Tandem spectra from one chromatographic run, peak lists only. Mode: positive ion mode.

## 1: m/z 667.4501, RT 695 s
# mz,INTENSITY
667.4493,1.000
226.9551,0.084
533.3517,0.066
417.2670,0.063
446.2874,0.056
467.3087,0.055
577.3755,0.054
475.3081,0.054
664.1938,0.054
447.2933,0.051
454.2889,0.051
504.3257,0.050
175.1371,0.050
489.3224,0.049
663.9521,0.049
468.3052,0.048
497.3316,0.048
583.3942,0.048
569.3795,0.047
511.3375,0.046
431.2849,0.044
490.3185,0.044

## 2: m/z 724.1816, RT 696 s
# mz,INTENSITY
467.3127,1.000
409.2698,0.932
438.2907,0.932
447.2942,0.917
679.4615,0.874
505.3349,0.842
496.3326,0.838
621.4193,0.782
389.2529,0.768
721.1616,0.718
563.3771,0.707
525.3529,0.688
380.2499,0.631
117.0956,0.604
175.1374,0.506
467.8143,0.490
721.4973,0.486
720.8273,0.470
554.3765,0.468
706.1530,0.466
438.7914,0.462
496.8345,0.425

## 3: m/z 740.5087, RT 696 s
# mz,INTENSITY
740.5092,1.000
409.2692,0.049
460.3014,0.047
467.3103,0.046
737.5009,0.044
431.2798,0.043
489.3232,0.040
447.2947,0.036
496.3309,0.036
380.2497,0.035
438.2910,0.035
402.2646,0.034
518.3457,0.032
175.1368,0.032
621.4184,0.032
117.0968,0.032
547.3651,0.032
433.2783,0.031
723.4868,0.031
489.8263,0.029
505.3372,0.028
679.4612,0.027

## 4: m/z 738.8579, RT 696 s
# mz,INTENSITY
438.2909,1.000
460.3032,0.947
117.0963,0.904
409.2695,0.820
431.2820,0.815
736.7415,0.804
489.3258,0.771
723.4868,0.768
467.3118,0.744
496.3304,0.741
175.1373,0.721
447.2962,0.711
402.2616,0.703
621.4189,0.684
505.3364,0.681
433.2790,0.674
679.4598,0.674
518.3433,0.673
736.9944,0.624
607.4037,0.617
665.4438,0.606
380.2490,0.595

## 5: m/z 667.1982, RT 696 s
# mz,INTENSITY
667.1985,1.000
226.9553,0.084
158.9682,0.053
467.3099,0.049
482.3185,0.046
663.9476,0.042
117.0977,0.041
468.3016,0.040
525.3483,0.040
663.6922,0.039
475.3044,0.037
496.3370,0.036
497.3204,0.035
584.3804,0.035
664.1965,0.034
438.2946,0.034
554.3700,0.033
505.3288,0.031
453.2914,0.030
87.0504,0.030
403.2528,0.029
563.3714,0.029

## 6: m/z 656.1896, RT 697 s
# mz,INTENSITY
656.1915,1.000
652.6868,0.082
652.9352,0.060
653.1902,0.056
439.2822,0.042
525.3522,0.039
562.3676,0.036
475.3042,0.036
482.3123,0.035
606.3930,0.034
446.2928,0.034
653.4405,0.033
432.2751,0.032
505.3179,0.031
117.0953,0.030
467.3105,0.030
526.3433,0.030
490.3128,0.029
519.3397,0.028
99.0855,0.027
403.2574,0.026
533.3546,0.026

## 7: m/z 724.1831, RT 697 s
# mz,INTENSITY
438.2907,1.000
679.4631,0.994
467.3117,0.990
447.2952,0.988
409.2696,0.927
496.3335,0.909
117.0961,0.766
621.4204,0.765
505.3375,0.756
563.3785,0.754
525.3532,0.705
389.2544,0.656
380.2495,0.595
175.1376,0.542
554.3745,0.528
496.8354,0.475
438.7930,0.451
583.3948,0.384
525.8546,0.371
186.1289,0.360
409.7724,0.358
467.8145,0.351

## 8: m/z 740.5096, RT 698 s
# mz,INTENSITY
740.5103,1.000
460.3060,0.050
737.5004,0.042
489.3246,0.042
117.0965,0.041
679.4612,0.041
402.2625,0.041
467.3126,0.041
518.3471,0.041
496.3313,0.041
438.2907,0.039
431.2839,0.038
409.2708,0.034
723.4888,0.034
547.3657,0.034
505.3370,0.033
665.4431,0.032
563.3776,0.032
433.2793,0.032
447.2950,0.031
525.3539,0.030
621.4189,0.030

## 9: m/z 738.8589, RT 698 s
# mz,INTENSITY
431.2840,1.000
117.0966,0.979
460.3036,0.949
447.2927,0.818
402.2604,0.787
489.3243,0.773
518.3472,0.771
723.4902,0.744
467.3110,0.742
679.4641,0.728
525.3532,0.727
505.3389,0.723
438.2912,0.712
736.7429,0.707
736.9913,0.695
409.2719,0.683
389.2534,0.680
496.3324,0.666
563.3775,0.625
175.1380,0.613
491.3203,0.608
547.3667,0.572

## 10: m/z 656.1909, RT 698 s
# mz,INTENSITY
656.1940,1.000
652.6874,0.054
555.3682,0.042
653.1854,0.040
482.3210,0.040
504.3376,0.039
652.9382,0.036
89.0652,0.035
533.3546,0.034
548.3585,0.031
621.4172,0.031
497.3254,0.029
446.2873,0.029
519.3333,0.029
562.3767,0.029
453.7964,0.028
395.2581,0.028
569.3768,0.028
654.4284,0.027
577.3785,0.027
447.2872,0.025
653.4392,0.025

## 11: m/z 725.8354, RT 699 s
# mz,INTENSITY
725.8350,1.000
467.3126,0.076
438.2917,0.074
496.3322,0.064
409.2709,0.064
679.4630,0.059
447.2961,0.058
505.3362,0.053
380.2496,0.050
525.3553,0.049
621.4204,0.048
563.3776,0.044
389.2543,0.042
467.8133,0.040
554.3746,0.038
117.0966,0.036
496.8349,0.034
438.7924,0.033
175.1376,0.031
409.7728,0.030
186.1290,0.029
525.8562,0.026

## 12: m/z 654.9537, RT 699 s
# mz,INTENSITY
652.4402,1.000
652.9307,0.978
652.6904,0.891
467.3101,0.556
403.2544,0.549
431.2822,0.534
653.1933,0.529
417.2690,0.486
482.3104,0.486
555.3626,0.481
504.3291,0.464
388.2401,0.453
175.1376,0.446
425.2700,0.446
547.3698,0.425
389.2477,0.407
569.3798,0.400
496.3359,0.396
554.8751,0.385
482.8268,0.381
518.3394,0.379
432.2695,0.376

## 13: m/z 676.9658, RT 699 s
# mz,INTENSITY
656.4448,1.000
656.6890,0.984
467.3107,0.727
496.3295,0.622
676.9582,0.596
675.4517,0.593
491.3082,0.569
496.8336,0.569
177.1164,0.512
438.2950,0.510
380.2497,0.486
656.1971,0.478
583.3983,0.457
431.2805,0.455
525.3580,0.450
409.2755,0.447
402.2626,0.431
447.2934,0.431
563.3698,0.428
547.3656,0.421
607.3842,0.419
175.1376,0.416

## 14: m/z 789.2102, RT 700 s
# mz,INTENSITY
789.2090,1.000
740.1769,0.057
740.5107,0.053
175.1362,0.048
740.8511,0.047
504.3294,0.047
446.2880,0.043
505.3351,0.042
409.2723,0.039
380.2522,0.038
737.5059,0.038
447.2949,0.037
438.2929,0.037
533.3484,0.035
467.3131,0.035
117.0956,0.035
157.1266,0.035
725.5094,0.033
621.4161,0.033
475.3118,0.031
563.3752,0.031
99.0863,0.031

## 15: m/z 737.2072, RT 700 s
# mz,INTENSITY
460.3052,1.000
117.0961,0.999
431.2828,0.941
438.2920,0.893
489.3229,0.841
409.2732,0.832
496.3340,0.826
467.3135,0.814
402.2631,0.761
518.3463,0.745
679.4599,0.735
447.2939,0.728
175.1382,0.673
389.2550,0.662
433.2765,0.648
621.4198,0.643
723.4862,0.629
525.3581,0.600
665.4445,0.596
607.4071,0.594
563.3819,0.586
489.8264,0.580

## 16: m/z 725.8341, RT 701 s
# mz,INTENSITY
725.8340,1.000
438.2904,0.078
467.3113,0.069
447.2942,0.064
496.3326,0.063
679.4599,0.062
409.2697,0.061
621.4188,0.052
525.3532,0.049
505.3362,0.049
563.3765,0.045
389.2534,0.045
380.2487,0.044
467.8134,0.037
117.0962,0.034
554.3723,0.033
438.7926,0.031
496.8341,0.031
175.1373,0.029
186.1284,0.028
525.8546,0.028
409.7720,0.028

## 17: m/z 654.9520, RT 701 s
# mz,INTENSITY
226.9550,1.000
175.1377,0.917
518.3480,0.801
607.4012,0.785
652.4332,0.778
511.3416,0.735
467.3152,0.708
419.2650,0.692
431.2855,0.692
652.9341,0.679
569.3769,0.646
403.2578,0.626
389.2489,0.619
555.3662,0.606
402.2639,0.603
562.8764,0.583
525.3493,0.573
177.1167,0.569
497.3303,0.566
381.2442,0.560
584.3931,0.556
651.4366,0.556

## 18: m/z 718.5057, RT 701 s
# mz,INTENSITY
447.2948,1.000
467.3117,0.885
438.2901,0.880
505.3348,0.850
409.2693,0.840
679.4620,0.821
389.2533,0.787
496.3329,0.760
525.3544,0.700
117.0956,0.676
621.4196,0.635
563.3777,0.620
175.1366,0.603
714.9776,0.537
380.2486,0.522
554.3708,0.426
715.2295,0.424
467.8133,0.417
157.1268,0.371
233.1780,0.365
115.0805,0.351
186.1281,0.348

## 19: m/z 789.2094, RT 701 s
# mz,INTENSITY
789.2078,1.000
740.5121,0.048
475.3080,0.047
563.3755,0.045
117.0958,0.043
496.3367,0.040
504.3294,0.040
438.2910,0.040
175.1373,0.038
740.8432,0.038
679.4633,0.036
380.2503,0.035
725.8327,0.035
467.3098,0.034
740.1740,0.033
115.0805,0.033
695.4561,0.031
505.3415,0.030
409.2667,0.029
591.3881,0.029
533.8516,0.028
753.5010,0.028

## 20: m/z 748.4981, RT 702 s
# mz,INTENSITY
725.8329,1.000
725.4987,0.890
726.1687,0.702
745.1804,0.421
726.5024,0.332
745.5145,0.328
744.8445,0.293
745.8487,0.206
726.8345,0.171
746.1874,0.081
727.1766,0.049

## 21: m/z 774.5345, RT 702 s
# mz,INTENSITY
774.5326,1.000
725.8362,0.193
725.4999,0.134
726.1711,0.094
467.3155,0.067
511.3383,0.056
726.5027,0.055
438.2900,0.055
496.3325,0.044
453.2981,0.042
482.3166,0.042
525.3553,0.041
389.2540,0.040
737.5036,0.038
482.8199,0.037
540.3658,0.036
679.4642,0.035
117.0968,0.035
424.2773,0.035
99.0860,0.034
419.2644,0.033
447.2957,0.033

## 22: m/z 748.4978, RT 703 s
# mz,INTENSITY
725.8357,1.000
725.5008,0.972
745.1810,0.658
726.1688,0.652
745.5160,0.451
744.8497,0.420
726.5046,0.361
745.8493,0.232
726.8385,0.150
746.1818,0.095
746.5191,0.038

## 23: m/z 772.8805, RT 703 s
# mz,INTENSITY
725.8328,1.000
725.4965,0.844
726.1704,0.811
117.0958,0.435
453.2961,0.426
467.3111,0.399
409.2669,0.373
226.9571,0.372
496.3324,0.370
395.2575,0.359
769.8622,0.354
540.3600,0.352
737.4984,0.348
769.5279,0.346
438.2902,0.337
726.5057,0.320
679.4537,0.307
511.8353,0.303
447.3012,0.299
157.1284,0.282
380.2525,0.276
505.3387,0.272

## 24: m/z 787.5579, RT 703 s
# mz,INTENSITY
475.3058,1.000
117.0967,0.968
740.5084,0.851
525.3497,0.832
725.8409,0.715
496.3338,0.685
175.1378,0.640
505.3362,0.635
417.2691,0.634
447.2980,0.621
533.3492,0.619
409.2733,0.602
562.3721,0.591
438.2937,0.588
753.4997,0.588
591.3912,0.569
737.5049,0.561
740.8442,0.555
504.3300,0.553
785.5195,0.543
446.2915,0.540
621.4238,0.536

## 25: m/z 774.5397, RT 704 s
# mz,INTENSITY
774.5380,1.000
725.8387,0.118
726.1711,0.098
725.5042,0.092
117.0970,0.052
467.3166,0.050
453.2999,0.045
525.3601,0.045
409.2723,0.038
447.2979,0.037
737.5086,0.037
438.2931,0.037
424.2760,0.036
482.3229,0.036
569.3884,0.034
540.3627,0.033
726.5119,0.033
679.4634,0.033
511.3417,0.033
496.3358,0.032
419.2693,0.030
767.5205,0.029

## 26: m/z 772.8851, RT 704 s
# mz,INTENSITY
725.5056,1.000
725.8387,0.983
726.1752,0.678
482.3224,0.456
117.0969,0.447
767.5225,0.418
496.3353,0.411
540.3629,0.408
726.5106,0.407
438.2920,0.375
467.3157,0.354
99.0879,0.352
419.2639,0.340
511.8417,0.334
453.2963,0.328
157.1277,0.325
226.9570,0.319
424.2791,0.308
409.2747,0.305
554.3754,0.286
511.3369,0.280
447.3018,0.271

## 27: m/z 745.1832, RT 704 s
# mz,INTENSITY
745.1865,1.000
725.8383,0.974
725.5051,0.841
726.1752,0.566
741.5182,0.244
726.5068,0.228
726.8411,0.116
741.8555,0.115
438.2949,0.088
467.3153,0.080
496.3332,0.075
741.1831,0.072
409.2714,0.070
554.3743,0.062
525.3549,0.060
447.2988,0.059
737.5047,0.058
117.0966,0.058
505.3385,0.056
679.4666,0.053
389.2576,0.050
725.7501,0.046

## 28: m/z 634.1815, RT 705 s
# mz,INTENSITY
634.1816,1.000
226.9575,0.370
158.9702,0.184
631.4185,0.073
630.9283,0.071
632.4269,0.060
630.6715,0.055
460.3085,0.045
540.3668,0.042
631.1833,0.041
90.9833,0.041
446.2957,0.041
562.3716,0.041
496.3343,0.040
511.3365,0.035
409.2693,0.034
496.8395,0.034
419.2622,0.031
362.9244,0.029
482.3226,0.029
489.3215,0.029
447.2968,0.028

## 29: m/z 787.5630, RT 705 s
# mz,INTENSITY
117.0979,1.000
533.3570,0.885
447.2994,0.655
417.2734,0.643
740.5188,0.643
175.1388,0.628
475.3131,0.628
438.2937,0.608
409.2719,0.605
621.4280,0.568
737.5073,0.545
99.0884,0.524
562.3678,0.521
157.1288,0.520
467.3154,0.514
504.3326,0.507
562.8743,0.504
753.5053,0.504
784.5384,0.502
695.4634,0.490
725.5106,0.464
389.2564,0.442

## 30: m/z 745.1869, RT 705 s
# mz,INTENSITY
745.1865,1.000
725.8397,0.793
725.5046,0.688
726.1737,0.534
726.5065,0.223
741.5159,0.138
438.2946,0.093
467.3153,0.093
496.3361,0.079
726.8448,0.071
389.2572,0.070
525.3575,0.070
447.2987,0.070
737.5115,0.066
409.2731,0.065
679.4666,0.058
621.4262,0.057
741.8529,0.054
438.7997,0.051
563.3802,0.050
380.2522,0.048
505.3400,0.047

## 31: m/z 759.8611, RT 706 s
# mz,INTENSITY
759.8611,1.000
740.5146,0.132
740.1768,0.118
740.8450,0.088
438.2932,0.052
467.3136,0.048
117.0969,0.045
460.3058,0.044
489.3293,0.043
496.3351,0.043
621.4240,0.040
723.4951,0.040
431.2829,0.039
175.1391,0.038
737.5140,0.037
518.3499,0.037
756.5020,0.037
547.3709,0.036
409.2696,0.036
563.3793,0.034
433.2852,0.032
467.8170,0.031

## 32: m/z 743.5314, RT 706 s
# mz,INTENSITY
740.5139,1.000
740.8491,0.648
740.1802,0.625
741.1835,0.351
725.8389,0.284
725.5051,0.255
726.1742,0.146
741.5201,0.129
726.5031,0.047
741.8547,0.044
447.2981,0.041
438.2935,0.040
467.3130,0.036
525.3566,0.035
679.4641,0.033
409.2728,0.032

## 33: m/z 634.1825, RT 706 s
# mz,INTENSITY
634.1823,1.000
226.9564,0.227
158.9714,0.115
631.4087,0.073
632.4161,0.050
467.8227,0.041
496.3408,0.039
562.3809,0.036
87.0500,0.034
362.9324,0.034
631.1771,0.033
554.3758,0.032
345.2122,0.032
374.2326,0.030
438.2919,0.030
432.2745,0.029
630.9230,0.029
630.6749,0.028
90.9831,0.027
482.3187,0.027
409.2719,0.026
526.3558,0.026

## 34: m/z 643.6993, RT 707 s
# mz,INTENSITY
640.4151,1.000
640.9175,0.999
641.4238,0.617
525.3564,0.315
460.3092,0.312
526.3608,0.306
496.3354,0.300
641.6830,0.292
490.3241,0.275
497.3275,0.274
468.3105,0.270
547.3765,0.257
554.8785,0.246
396.2455,0.245
467.3124,0.239
482.3152,0.231
226.9597,0.216
496.8363,0.216
519.8413,0.214
583.3934,0.211
540.3671,0.208
595.3757,0.206

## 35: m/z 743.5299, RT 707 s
# mz,INTENSITY
740.5099,1.000
740.8441,0.743
740.1752,0.688
741.1777,0.348
725.8345,0.329
725.4994,0.302
741.5115,0.169
726.1705,0.158
467.3132,0.086
438.2916,0.077
447.2943,0.071
496.3336,0.064
679.4580,0.062
117.0961,0.059
726.5054,0.056
409.2701,0.053
389.2525,0.052
563.3818,0.051
505.3357,0.051
737.5028,0.049
525.3546,0.049
741.8450,0.048

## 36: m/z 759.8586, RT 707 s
# mz,INTENSITY
759.8576,1.000
740.5068,0.096
489.3239,0.056
740.1766,0.053
740.8445,0.047
460.3047,0.046
431.2836,0.045
467.3121,0.045
547.3601,0.044
117.0953,0.042
438.2911,0.040
447.2965,0.040
737.5026,0.040
496.3303,0.040
409.2697,0.038
380.2490,0.038
402.2610,0.036
389.2519,0.034
491.3187,0.032
665.4463,0.031
518.3499,0.030
621.4184,0.029

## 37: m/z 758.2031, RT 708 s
# mz,INTENSITY
755.1887,1.000
755.5215,0.772
754.8514,0.635
489.3221,0.625
740.5108,0.572
431.2819,0.569
438.2894,0.548
740.1703,0.521
117.0966,0.509
460.3031,0.471
756.4924,0.469
496.3344,0.450
375.2393,0.447
447.2949,0.425
737.5016,0.418
175.1389,0.413
740.8384,0.413
409.2695,0.409
547.3669,0.400
563.3800,0.400
380.2499,0.388
433.2788,0.374

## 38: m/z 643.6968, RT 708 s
# mz,INTENSITY
640.9102,1.000
640.4111,0.665
438.2884,0.461
525.3564,0.408
467.3111,0.345
490.3191,0.328
425.2704,0.319
641.9201,0.298
496.3309,0.285
641.4256,0.281
518.3383,0.279
554.3802,0.279
117.0974,0.253
454.7824,0.252
525.8593,0.251
313.2040,0.249
496.8331,0.242
409.2761,0.240
554.8743,0.240
483.3046,0.236
447.2913,0.234
548.3563,0.223

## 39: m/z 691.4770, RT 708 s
# mz,INTENSITY
689.4549,1.000
689.2097,0.829
688.9655,0.618
175.1367,0.376
226.9567,0.354
117.0978,0.305
628.4078,0.258
689.9621,0.230
670.9592,0.226
504.3306,0.209
689.6993,0.209
475.3091,0.206
417.2614,0.205
99.0864,0.197
496.3274,0.196
511.3428,0.193
87.0506,0.190
371.2502,0.189
157.1281,0.188
526.3455,0.176
424.2721,0.170
489.3300,0.168

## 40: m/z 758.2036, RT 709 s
# mz,INTENSITY
460.3045,1.000
467.3091,0.878
755.5153,0.753
740.1752,0.747
754.8460,0.734
433.2794,0.725
431.2835,0.707
117.0960,0.704
409.2660,0.696
755.1844,0.690
447.2938,0.670
438.2912,0.663
489.3240,0.650
563.3777,0.640
505.3316,0.624
756.4920,0.624
518.3451,0.604
496.3310,0.598
740.5008,0.595
491.3183,0.591
175.1383,0.578
679.4572,0.569

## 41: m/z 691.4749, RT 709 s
# mz,INTENSITY
689.4498,1.000
689.2092,0.765
691.4741,0.556
226.9572,0.537
689.7131,0.514
688.9586,0.394
563.3672,0.330
99.0848,0.303
447.2909,0.273
117.0964,0.264
417.2645,0.260
496.3340,0.258
158.9675,0.254
431.2755,0.239
554.8785,0.239
115.0802,0.235
519.3375,0.235
446.2921,0.232
670.9564,0.231
671.2059,0.227
133.0887,0.225
554.3781,0.216

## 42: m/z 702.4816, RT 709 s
# mz,INTENSITY
226.9536,1.000
681.9601,0.396
682.2051,0.371
698.9561,0.365
699.4489,0.300
700.2136,0.255
133.0912,0.226
700.4623,0.218
362.9288,0.216
621.4095,0.205
87.0492,0.204
519.3475,0.198
158.9673,0.197
699.9688,0.193
679.4519,0.188
468.2985,0.176
496.8333,0.176
467.3139,0.170
99.0844,0.169
389.2556,0.169
681.4514,0.168
613.4048,0.162

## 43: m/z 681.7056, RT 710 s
# mz,INTENSITY
681.7067,1.000
678.2046,0.199
678.4567,0.168
678.7023,0.102
678.4132,0.062
678.9498,0.061
117.0950,0.049
497.3180,0.046
667.1965,0.046
679.4645,0.044
504.3260,0.042
453.2934,0.042
115.0809,0.042
642.4230,0.041
133.0922,0.040
158.9702,0.040
87.0496,0.039
395.2523,0.039
667.4504,0.038
548.3463,0.035
677.9551,0.035
613.4040,0.034

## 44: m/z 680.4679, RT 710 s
# mz,INTENSITY
678.2030,1.000
678.4510,0.775
677.9556,0.630
677.4088,0.561
678.7052,0.463
677.4557,0.299
555.3626,0.165
540.3557,0.143
447.2939,0.136
468.2928,0.135
680.4623,0.134
381.2433,0.121
667.2021,0.121
313.1995,0.118
175.1374,0.113
548.3625,0.111
666.9435,0.111
461.2802,0.107
591.3854,0.104
186.1259,0.103
678.9629,0.102
664.4415,0.101

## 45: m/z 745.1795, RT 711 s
# mz,INTENSITY
745.1799,1.000
725.8322,0.169
725.4986,0.151
726.1663,0.096
409.2681,0.089
467.3106,0.084
438.2887,0.080
496.3317,0.067
737.5012,0.062
380.2471,0.060
447.2943,0.054
525.3525,0.051
389.2538,0.046
679.4577,0.045
554.3743,0.042
563.3758,0.042
496.8356,0.041
621.4159,0.041
505.3336,0.040
438.7911,0.039
525.8546,0.037
726.5010,0.037

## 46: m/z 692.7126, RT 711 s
# mz,INTENSITY
692.7123,1.000
689.4557,0.099
226.9563,0.058
511.3369,0.043
388.2465,0.041
533.3464,0.037
621.4020,0.037
117.0964,0.037
681.4559,0.036
447.2947,0.036
409.2651,0.035
505.3260,0.035
467.3146,0.034
496.3296,0.034
548.3626,0.034
563.3640,0.034
403.2538,0.034
482.3122,0.033
417.2675,0.033
489.3228,0.033
99.0866,0.032
497.3242,0.032

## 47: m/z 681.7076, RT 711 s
# mz,INTENSITY
681.7069,1.000
678.4537,0.111
679.4598,0.078
678.7098,0.057
678.2015,0.055
99.0859,0.044
678.9508,0.042
511.3370,0.038
177.1197,0.037
157.1277,0.037
569.3816,0.037
226.9568,0.037
467.3071,0.035
388.2455,0.034
381.2367,0.033
526.3336,0.033
570.3697,0.032
679.2032,0.032
489.3222,0.032
403.2533,0.032
497.8251,0.032
431.2744,0.031

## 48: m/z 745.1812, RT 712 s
# mz,INTENSITY
745.1810,1.000
725.8345,0.098
725.4991,0.087
438.2904,0.080
467.3120,0.077
496.3317,0.073
409.2699,0.067
726.1689,0.062
525.3533,0.055
737.5038,0.053
621.4203,0.051
447.2952,0.049
505.3372,0.048
380.2481,0.045
389.2538,0.045
679.4611,0.045
554.3733,0.043
438.7931,0.040
467.8119,0.040
563.3759,0.040
117.0959,0.038
525.8568,0.037

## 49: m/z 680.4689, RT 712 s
# mz,INTENSITY
678.4523,1.000
678.2072,0.827
677.4111,0.792
677.9498,0.400
678.7031,0.286
680.4622,0.236
664.4349,0.197
175.1372,0.192
388.2460,0.183
505.3288,0.180
133.0892,0.179
490.3140,0.170
432.2726,0.165
497.8284,0.161
548.3492,0.161
547.3653,0.161
468.3063,0.160
621.4207,0.159
527.3411,0.156
540.3583,0.152
497.3253,0.152
158.9684,0.147

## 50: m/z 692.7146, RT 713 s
# mz,INTENSITY
692.7156,1.000
226.9563,0.080
117.0961,0.065
467.3085,0.063
689.4566,0.058
621.4126,0.046
417.2653,0.045
133.0916,0.042
562.3687,0.040
505.3245,0.039
496.3254,0.038
511.3372,0.037
438.2950,0.037
87.0497,0.036
667.4454,0.036
431.2847,0.035
389.2549,0.035
504.3272,0.034
681.4528,0.034
177.1164,0.034
533.3483,0.034
409.2683,0.033

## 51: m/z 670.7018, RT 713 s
# mz,INTENSITY
670.7002,1.000
667.4452,0.258
667.1964,0.228
667.6987,0.176
667.9529,0.078
656.4396,0.070
133.0913,0.063
439.2794,0.056
388.2474,0.056
656.1904,0.053
468.3064,0.049
667.7908,0.047
468.8055,0.047
175.1383,0.042
621.4155,0.042
554.3785,0.042
655.9384,0.040
467.3078,0.040
475.3075,0.040
525.3491,0.039
424.2738,0.038
526.3428,0.037

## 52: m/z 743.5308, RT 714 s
# mz,INTENSITY
740.5086,1.000
438.2916,0.968
467.3125,0.859
409.2701,0.793
496.3329,0.746
525.3550,0.736
737.5040,0.726
447.2954,0.718
679.4634,0.628
117.0964,0.578
621.4223,0.578
389.2538,0.553
505.3373,0.551
740.1768,0.551
380.2502,0.530
725.5013,0.522
563.3779,0.517
740.8456,0.514
175.1383,0.468
725.8367,0.444
554.3735,0.433
496.8352,0.423

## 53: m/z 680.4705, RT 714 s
# mz,INTENSITY
677.4141,1.000
678.4566,0.480
678.4227,0.387
678.2031,0.330
680.4694,0.295
468.3063,0.247
117.0963,0.230
447.2880,0.205
504.3273,0.204
496.3320,0.199
677.4754,0.197
475.3108,0.179
388.2508,0.177
453.2974,0.177
435.2634,0.168
438.2963,0.168
677.9617,0.168
467.3137,0.164
540.3563,0.164
403.2509,0.163
417.2706,0.161
425.2634,0.151

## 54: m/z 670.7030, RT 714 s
# mz,INTENSITY
670.7023,1.000
667.4431,0.174
667.1995,0.094
667.6989,0.077
475.3115,0.053
133.0889,0.051
461.2948,0.050
446.2877,0.049
439.2793,0.044
226.9562,0.043
511.3351,0.040
490.3157,0.040
656.4487,0.040
388.2477,0.036
655.9456,0.036
117.0956,0.035
417.2674,0.034
482.3127,0.033
667.9410,0.032
511.8328,0.031
642.4381,0.030
562.3778,0.030

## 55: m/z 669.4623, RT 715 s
# mz,INTENSITY
667.1976,1.000
667.4537,0.747
666.9533,0.737
666.2114,0.630
666.4598,0.597
226.9553,0.449
667.7022,0.413
666.7105,0.277
158.9700,0.271
665.9638,0.255
447.2853,0.182
446.2933,0.178
526.3523,0.175
468.2949,0.152
439.2778,0.149
497.3238,0.145
417.2624,0.144
656.4451,0.142
519.3331,0.140
424.2821,0.137
667.1125,0.137
504.3306,0.136

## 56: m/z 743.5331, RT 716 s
# mz,INTENSITY
467.3131,1.000
737.5065,0.913
438.2932,0.910
447.2962,0.823
496.3344,0.802
409.2726,0.748
679.4650,0.729
525.3565,0.665
505.3385,0.641
740.5090,0.640
389.2548,0.624
621.4223,0.594
554.3761,0.542
563.3820,0.522
380.2493,0.520
117.0968,0.480
438.7937,0.477
467.8150,0.472
496.8354,0.447
175.1382,0.381
525.8569,0.365
233.1801,0.343

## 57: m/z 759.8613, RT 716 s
# mz,INTENSITY
759.8615,1.000
467.3133,0.052
460.3063,0.045
438.2927,0.044
431.2867,0.043
433.2818,0.038
409.2726,0.038
489.3270,0.037
525.3579,0.035
518.3475,0.033
496.3318,0.033
547.3689,0.032
380.2528,0.031
621.4226,0.031
389.2542,0.031
737.5053,0.030
402.2648,0.029
447.2990,0.029
679.4670,0.029
117.0974,0.029
723.4907,0.029
505.3386,0.026

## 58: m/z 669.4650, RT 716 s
# mz,INTENSITY
667.4520,1.000
667.1966,0.869
666.4630,0.760
666.9572,0.544
226.9561,0.528
666.7123,0.442
666.2137,0.420
665.9566,0.392
158.9703,0.319
667.7014,0.318
667.7923,0.236
175.1379,0.229
655.9386,0.226
467.3061,0.205
497.3262,0.199
667.9646,0.197
623.4011,0.196
453.2926,0.185
87.0508,0.182
489.3242,0.176
381.2452,0.173
395.2584,0.169

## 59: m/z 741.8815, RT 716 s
# mz,INTENSITY
438.2932,1.000
467.3139,0.958
496.3340,0.930
409.2716,0.928
737.5065,0.798
679.4649,0.716
447.2964,0.641
525.3556,0.613
621.4224,0.608
389.2560,0.565
554.3779,0.559
505.3387,0.544
380.2508,0.541
563.3794,0.535
467.8165,0.521
438.7951,0.487
117.0971,0.485
496.8382,0.465
525.8573,0.444
409.7738,0.441
186.1296,0.423
175.1382,0.422

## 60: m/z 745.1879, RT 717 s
# mz,INTENSITY
745.1873,1.000
467.3164,0.084
438.2948,0.079
496.3366,0.075
409.2727,0.072
737.5081,0.064
525.3572,0.061
447.2985,0.056
679.4662,0.053
380.2524,0.051
505.3389,0.049
554.3799,0.047
389.2565,0.044
467.8176,0.044
621.4240,0.043
496.8381,0.040
438.7968,0.038
117.0970,0.037
563.3822,0.037
525.8582,0.035
409.7760,0.032
583.3989,0.029

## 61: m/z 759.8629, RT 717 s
# mz,INTENSITY
759.8637,1.000
460.3091,0.050
117.0963,0.045
496.3366,0.044
518.3514,0.042
431.2860,0.042
489.3285,0.042
467.3173,0.040
737.5128,0.035
409.2737,0.035
438.2927,0.034
402.2639,0.031
547.3707,0.029
380.2516,0.029
433.2822,0.029
431.7894,0.029
679.4689,0.029
489.8332,0.028
505.3422,0.028
554.3800,0.027
723.4911,0.027
447.2975,0.026

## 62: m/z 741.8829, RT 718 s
# mz,INTENSITY
438.2942,1.000
496.3364,0.967
467.3162,0.881
409.2732,0.846
737.5079,0.704
525.3571,0.684
447.2979,0.651
679.4665,0.606
505.3418,0.589
380.2517,0.583
554.3782,0.568
389.2562,0.498
563.3835,0.496
621.4243,0.462
117.0968,0.438
467.8168,0.436
525.8587,0.409
583.3991,0.395
496.8387,0.378
438.7950,0.368
175.1383,0.352
351.2303,0.344

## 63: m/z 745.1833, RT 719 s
# mz,INTENSITY
745.1833,1.000
438.2916,0.078
496.3329,0.077
467.3125,0.076
409.2713,0.071
737.5048,0.062
447.2957,0.060
525.3539,0.052
505.3375,0.051
380.2498,0.049
621.4211,0.048
679.4635,0.048
389.2551,0.047
554.3759,0.045
496.8342,0.042
467.8139,0.041
117.0967,0.038
438.7951,0.038
563.3790,0.037
525.8561,0.032
175.1378,0.032
409.7717,0.029

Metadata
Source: Mus musculus
Mass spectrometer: impact
Study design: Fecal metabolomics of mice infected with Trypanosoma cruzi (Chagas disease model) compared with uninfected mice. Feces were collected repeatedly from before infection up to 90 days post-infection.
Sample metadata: method: LC-MS C18 positive ESI, maXis Impact; health: healthy; infection phase: post; material: feces; treatment: uninfected control; latitude and longitude as deposited: 32.84 N, 117.26 W; time: day 90 post-infection; extract: 50% methanol
Tags: Chagas, fecal, Trypanosoma cruzi
